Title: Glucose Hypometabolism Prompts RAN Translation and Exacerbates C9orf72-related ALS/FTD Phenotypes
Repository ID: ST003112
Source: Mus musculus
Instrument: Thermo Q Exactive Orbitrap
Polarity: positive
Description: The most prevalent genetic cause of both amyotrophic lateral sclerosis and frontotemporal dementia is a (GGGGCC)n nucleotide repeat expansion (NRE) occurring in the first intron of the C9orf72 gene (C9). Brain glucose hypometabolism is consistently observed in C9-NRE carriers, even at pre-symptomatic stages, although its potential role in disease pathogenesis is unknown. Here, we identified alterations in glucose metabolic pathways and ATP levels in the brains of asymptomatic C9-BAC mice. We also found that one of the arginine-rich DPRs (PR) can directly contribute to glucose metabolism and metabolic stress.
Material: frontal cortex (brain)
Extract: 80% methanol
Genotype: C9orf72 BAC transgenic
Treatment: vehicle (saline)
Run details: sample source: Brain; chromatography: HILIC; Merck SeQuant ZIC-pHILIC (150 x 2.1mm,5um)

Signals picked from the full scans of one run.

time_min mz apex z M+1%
0.24 163.127 3.7e4 - -
0.37 136.061 4.1e5 - -
0.56 136.061 4.1e5 - -
1.10 170.128 4.5e4 - -
1.15 136.061 3.9e5 - -
1.38 265.176 3.9e4 - -
1.40 136.061 4.0e5 - -
1.52 100.112 2.0e5 1 10
1.63 212.149 3.8e4 - -
1.70 83.062 7.8e4 - -
1.70 163.127 2.4e4 - -
1.74 104.107 1.5e5 - -
1.88 83.717 2.3e4 - -
1.90 506.823 7.2e4 - -
1.90 81.271 3.2e4 - -
1.90 974.102 3.0e4 - -
1.90 86.163 2.8e4 - -
1.90 78.881 2.7e4 - -
1.90 316.284 2.5e4 - -
1.90 76.435 2.4e4 - -
1.90 73.989 2.4e4 - -
1.92 434.311 4.4e5 1 25
1.92 863.534 3.3e5 2 87
1.92 885.547 2.3e5 2 88
1.92 655.078 1.5e5 3 96
1.92 929.573 9.3e4 2 100
1.92 449.347 7.3e4 - -
1.92 951.587 6.5e4 2 88
1.92 684.428 4.4e4 3 102
1.92 699.104 2.8e4 - -
1.92 86.219 2.6e4 - -
1.92 667.895 2.4e4 - -
1.95 907.561 1.5e5 2 95
1.95 398.240 7.9e4 - -
1.95 517.830 5.0e4 - -
1.95 83.717 4.5e4 - -
1.95 253.179 3.8e4 - -
1.95 83.773 3.6e4 - -
1.95 487.973 3.2e4 - -
1.95 88.609 2.9e4 - -
1.95 755.946 2.9e4 - -
1.95 711.920 2.6e4 - -
1.97 625.727 3.1e5 3 100
1.97 366.284 2.8e5 1 24
1.97 640.402 2.4e5 3 82
1.97 669.753 9.0e4 3 87
1.97 73.934 8.2e4 - -
1.97 78.826 6.2e4 - -
1.97 507.325 5.6e4 - -
1.97 73.990 5.3e4 - -
1.97 518.081 5.2e4 - -
1.97 78.881 5.0e4 - -
1.97 76.436 5.0e4 - -
1.97 404.218 4.8e4 - -
1.97 684.201 4.8e4 - -
1.97 507.075 4.8e4 - -
1.97 758.219 4.1e4 1 74
1.97 221.153 4.1e4 - -
1.97 81.327 3.7e4 - -
1.97 685.201 3.5e4 - -
1.97 73.933 3.3e4 - -
1.97 973.599 2.7e4 - -
1.97 79.990 2.7e4 - -
1.97 78.825 2.6e4 - -
1.99 450.291 1.5e5 - -
1.99 163.111 8.9e4 - -
1.99 71.488 8.4e4 - -
1.99 76.380 6.8e4 - -
1.99 245.174 5.8e4 - -
1.99 387.192 5.3e4 - -
1.99 71.544 5.1e4 - -
1.99 131.085 4.6e4 - -
1.99 887.052 3.8e4 - -
1.99 424.325 2.9e4 - -
1.99 76.379 2.6e4 - -
2.01 195.137 4.3e5 1 13
2.01 316.320 2.2e5 1 23
2.01 511.828 2.0e5 - -
2.01 345.224 5.3e4 - -
2.01 75.044 5.2e4 - -
2.01 656.080 3.2e4 - -
2.01 421.316 3.0e4 - -
2.01 71.487 3.0e4 - -
2.03 310.221 1.6e5 - -
2.03 259.190 6.0e4 - -
2.03 227.163 4.8e4 - -
2.03 382.279 3.3e4 - -
2.03 390.211 2.4e4 - -
2.05 442.336 2.9e5 1 28
2.05 489.313 2.8e5 2 44
2.05 389.250 2.7e5 1 23
2.05 205.143 2.4e5 1 12
2.05 222.169 1.8e5 - -
2.05 313.197 1.5e5 - -
2.05 324.237 1.5e5 - -
2.05 445.287 1.4e5 2 41
2.05 340.268 1.3e5 - -
2.05 755.475 5.1e4 - -
2.05 689.908 4.9e4 - -
2.05 354.284 4.6e4 - -
2.05 87.044 4.4e4 - -
2.05 343.187 3.3e4 - -
2.08 511.326 3.7e5 1 25
2.08 449.957 3.4e5 - -
2.08 250.201 2.0e5 - -
2.08 467.300 1.9e5 2 39
2.08 293.195 1.3e5 - -
2.08 145.122 9.2e4 - -
2.08 292.175 9.1e4 - -
2.08 310.258 6.9e4 - -
2.08 149.096 6.9e4 - -
2.08 230.175 6.6e4 - -
2.08 296.242 5.3e4 - -
2.08 293.231 4.7e4 - -
2.08 296.206 4.3e4 - -
2.08 279.216 4.1e4 - -
2.08 157.122 4.0e4 - -
2.08 240.231 3.9e4 - -
2.08 645.410 3.5e4 - -
2.08 258.206 2.5e4 - -
2.10 233.174 4.2e5 1 12
2.10 367.268 3.5e5 1 22
2.10 265.200 2.4e5 1 13
2.10 282.227 2.4e5 - -
2.10 289.236 2.1e5 - -
2.10 228.195 1.9e5 - -
2.10 332.295 1.6e5 1 22
2.10 322.185 1.4e5 - -
2.10 181.122 1.0e5 - -
2.10 434.947 8.4e4 3 84
2.10 183.078 8.2e4 - -
2.10 237.204 8.2e4 - -
2.10 191.164 6.2e4 - -
2.10 155.106 5.0e4 - -
2.10 275.148 5.0e4 - -
2.10 316.211 3.9e4 - -
2.12 249.133 4.3e5 - -
2.12 266.195 2.7e5 - -
2.12 278.159 1.9e5 - -
2.12 332.315 1.1e5 1 26
2.12 271.114 1.1e5 - -
2.12 214.180 1.0e5 - -
2.12 401.261 6.8e4 - -
2.12 283.114 6.5e4 - -
2.12 123.080 5.5e4 - -
2.12 285.145 5.1e4 - -
2.12 187.096 3.9e4 - -
2.12 331.299 3.8e4 - -
2.12 347.182 3.7e4 - -
2.12 289.286 3.5e4 - -
2.12 101.059 3.2e4 - -
2.14 249.169 2.8e5 - -
2.14 207.159 1.8e5 - -
2.14 383.262 1.3e5 1 23
2.14 236.148 1.1e5 - -
2.14 423.274 7.7e4 2 37
2.14 288.272 7.4e4 - -
2.14 271.151 7.3e4 - -
2.14 280.115 7.2e4 - -
2.14 235.153 6.3e4 - -
2.14 288.275 6.1e4 - -
2.14 222.184 4.8e4 - -
2.14 231.159 4.2e4 - -
2.14 73.065 4.0e4 - -
2.14 264.180 3.7e4 - -
2.14 286.273 3.5e4 - -
2.14 141.091 3.3e4 - -
2.16 234.133 3.1e5 - -
2.16 400.289 2.2e5 1 23
2.16 243.206 1.0e5 - -
2.16 224.185 1.0e5 - -
2.16 219.122 7.1e4 - -
2.16 405.245 7.0e4 - -
2.16 252.181 5.7e4 - -
2.16 192.138 4.8e4 - -
2.16 251.163 4.8e4 - -
2.16 340.232 3.6e4 - -
2.16 960.590 3.4e4 - -
2.16 229.199 3.4e4 - -
2.18 217.107 4.4e5 1 12
2.18 117.091 1.8e5 - -
2.18 289.140 1.4e5 - -
2.18 173.081 9.4e4 - -
2.18 113.059 5.2e4 - -
2.18 254.174 4.8e4 - -
2.18 220.169 3.6e4 - -
2.18 155.070 2.8e4 - -
2.18 115.063 2.3e4 - -
2.21 175.132 2.7e5 - -
2.21 261.132 1.3e5 - -
2.21 208.169 1.3e5 - -
2.21 608.384 1.1e5 - -
2.21 194.153 1.0e5 - -
2.21 696.435 5.6e4 - -
2.21 379.248 5.5e4 - -
2.21 229.191 5.0e4 - -
2.21 185.114 4.7e4 - -
2.21 240.195 4.7e4 - -
2.21 328.195 4.5e4 - -
2.21 224.164 3.8e4 - -
2.21 222.148 3.8e4 - -
2.21 237.196 2.7e4 - -
2.23 309.237 2.0e5 - -
2.23 564.358 1.7e5 1 30
2.23 296.170 9.4e4 - -
2.23 302.268 8.2e4 - -
2.23 652.410 7.6e4 - -
2.23 226.159 7.5e4 - -
2.23 115.075 6.3e4 - -
2.23 210.148 5.9e4 - -
2.23 312.218 4.5e4 - -
2.23 218.153 4.2e4 - -
2.23 279.143 4.1e4 - -
2.23 212.200 4.0e4 - -
2.23 242.174 3.7e4 - -
2.23 234.148 3.5e4 - -
2.23 150.127 3.5e4 - -
2.23 220.133 3.4e4 - -
2.23 286.237 3.2e4 - -
2.25 520.331 3.0e5 1 22
2.25 304.284 1.7e5 1 19
2.25 191.127 1.2e5 - -
2.25 208.154 1.0e5 - -
2.25 240.180 8.6e4 - -
2.25 299.161 7.7e4 - -
2.25 206.153 7.4e4 - -
2.25 198.185 6.8e4 - -
2.25 244.130 5.5e4 - -
2.25 284.170 5.3e4 - -
2.25 173.164 5.3e4 - -
2.25 204.138 3.7e4 - -
2.25 256.189 3.2e4 - -
2.25 223.169 3.2e4 - -
2.25 628.334 2.5e4 - -
2.27 181.169 3.6e5 1 11
2.27 216.195 1.4e5 - -
2.27 270.190 1.3e5 - -
2.27 240.143 9.3e4 - -
2.27 191.143 9.1e4 - -
2.27 237.169 7.7e4 - -
2.27 227.104 4.6e4 - -
2.27 253.163 4.4e4 - -
2.27 223.117 3.3e4 - -
2.27 249.086 3.2e4 - -
2.27 225.159 2.9e4 - -
2.27 250.143 2.5e4 - -
2.27 584.308 2.5e4 - -
2.29 180.101 9.6e4 - -
2.29 236.164 7.8e4 - -
2.29 190.122 5.0e4 - -
2.29 282.190 4.0e4 - -
2.29 258.278 3.2e4 - -
2.29 192.101 2.5e4 - -
2.31 209.138 2.4e5 - -
2.31 226.164 2.3e5 - -
2.31 146.117 2.0e5 - -
2.31 226.179 6.4e4 - -
2.31 196.133 6.0e4 - -
2.31 196.169 5.7e4 - -
2.31 208.133 5.1e4 - -
2.31 254.159 4.5e4 - -
2.31 236.127 2.6e4 - -
2.34 268.175 1.7e5 - -
2.34 180.138 1.2e5 - -
2.34 246.152 8.6e4 - -
2.34 168.138 6.3e4 - -
2.34 206.138 5.2e4 - -
2.34 207.149 5.1e4 - -
2.34 170.153 4.5e4 - -
2.34 228.159 4.0e4 - -
2.34 214.144 4.0e4 - -
2.34 209.164 3.8e4 - -
2.34 239.211 3.8e4 - -
2.34 238.180 3.6e4 - -
2.34 196.118 3.1e4 - -
2.36 122.096 3.8e5 1 12
2.36 195.185 1.8e5 1 15
2.36 164.073 1.4e5 - -
2.36 167.154 1.4e5 - -
2.36 223.153 8.4e4 - -
2.36 298.216 8.4e4 - -
2.36 194.084 6.7e4 - -
2.38 182.154 4.3e5 1 12
2.38 187.122 9.3e4 - -
2.38 176.107 6.5e4 - -
2.38 371.226 4.2e4 - -
2.40 166.122 1.4e5 - -
2.40 193.134 4.5e4 - -
2.40 203.139 3.7e4 - -
2.40 135.101 3.1e4 - -
2.40 186.091 2.6e4 - -
2.40 218.117 2.3e4 - -
2.43 284.206 4.6e5 1 15
2.43 289.161 3.3e5 - -
2.43 327.200 1.8e5 - -
2.43 184.169 8.4e4 - -
2.43 153.102 7.0e4 - -
2.43 225.195 6.8e4 - -
2.43 514.321 4.7e4 - -
2.43 349.182 4.6e4 - -
2.43 388.233 3.3e4 - -
2.43 274.273 3.2e4 - -
2.43 223.144 2.6e4 - -
2.43 221.164 2.3e4 - -
2.45 156.138 2.1e5 - -
2.45 153.138 1.2e5 - -
2.45 212.019 8.7e4 - -
2.45 219.112 7.4e4 - -
2.45 178.122 5.1e4 - -
2.45 211.144 4.1e4 - -
2.45 558.347 3.5e4 - -
2.45 187.144 2.6e4 - -
2.47 305.156 8.3e4 - -
2.47 211.180 6.6e4 - -
2.47 470.295 4.9e4 - -
2.47 191.084 4.8e4 - -
2.47 173.107 4.8e4 - -
2.49 283.174 4.2e5 1 13
2.49 321.147 8.7e4 - -
2.49 182.117 6.6e4 - -
2.49 326.197 5.6e4 - -
2.51 162.091 8.1e4 - -
2.51 370.258 6.0e4 - -
2.51 199.107 3.7e4 - -
2.51 200.128 3.7e4 - -
2.54 139.123 2.0e5 - -
2.54 200.237 9.4e4 - -
2.54 246.242 8.8e4 - -
2.54 167.117 4.6e4 - -
2.54 188.106 4.4e4 - -
2.54 320.294 3.6e4 - -
2.54 418.263 2.9e4 - -
2.54 293.160 2.5e4 - -
2.56 196.096 7.9e4 - -
2.56 209.201 5.5e4 - -
2.56 174.091 3.2e4 - -
2.56 179.117 3.0e4 - -
2.56 294.205 2.9e4 - -
2.56 209.128 2.3e4 - -
2.58 261.130 2.8e5 1 10
2.58 152.107 2.2e5 1 11
2.58 164.107 7.2e4 - -
2.58 184.133 6.0e4 - -
2.58 426.268 5.1e4 - -
2.58 300.182 4.6e4 - -
2.58 151.123 3.7e4 - -
2.58 282.171 3.3e4 - -
2.58 83.063 3.2e4 - -
2.58 277.104 2.8e4 - -
2.58 192.105 2.4e4 - -
2.60 154.122 1.4e5 - -
2.60 198.148 1.2e5 - -
2.60 238.164 7.3e4 - -
2.60 186.112 5.8e4 - -
2.60 272.131 4.6e4 - -
2.63 234.206 2.9e4 - -
2.63 374.237 2.7e4 - -
2.63 280.190 2.5e4 - -
2.65 100.075 2.7e5 1 6
2.65 172.133 8.3e4 - -
2.65 306.278 7.0e4 - -
2.65 174.148 4.3e4 - -
2.65 232.190 2.9e4 - -
2.67 331.204 2.1e5 1 18
2.67 195.112 5.3e4 - -
2.67 382.242 3.8e4 - -
2.67 272.221 3.7e4 - -
2.67 219.083 3.2e4 - -
2.67 254.222 2.8e4 - -
2.67 143.126 2.4e4 - -
2.67 170.081 2.4e4 - -
2.69 228.232 9.2e4 - -
2.69 181.097 3.9e4 - -
2.69 408.161 2.7e4 - -
2.69 239.175 2.6e4 - -
2.72 137.107 1.1e5 - -
2.72 253.175 7.3e4 - -
2.72 177.112 6.5e4 - -
2.72 233.078 6.2e4 - -
2.72 321.166 2.5e4 - -
2.74 218.211 2.7e5 1 13
2.74 128.107 2.0e5 1 12
2.74 133.086 1.0e5 - -
2.74 123.091 8.8e4 - -
2.74 166.086 8.1e4 - -
2.74 256.156 6.8e4 - -
2.74 145.076 3.5e4 - -
2.74 203.108 3.5e4 - -
2.74 106.065 3.4e4 - -
2.74 160.096 2.8e4 - -
2.74 459.280 2.7e4 - -
2.74 272.185 2.6e4 - -
2.74 161.071 2.5e4 - -
2.74 248.221 2.3e4 - -
2.76 183.112 1.4e5 - -
2.76 266.174 1.0e5 - -
2.76 204.105 7.5e4 - -
2.76 258.206 4.4e4 - -
2.76 150.091 3.8e4 - -
2.76 322.185 3.5e4 - -
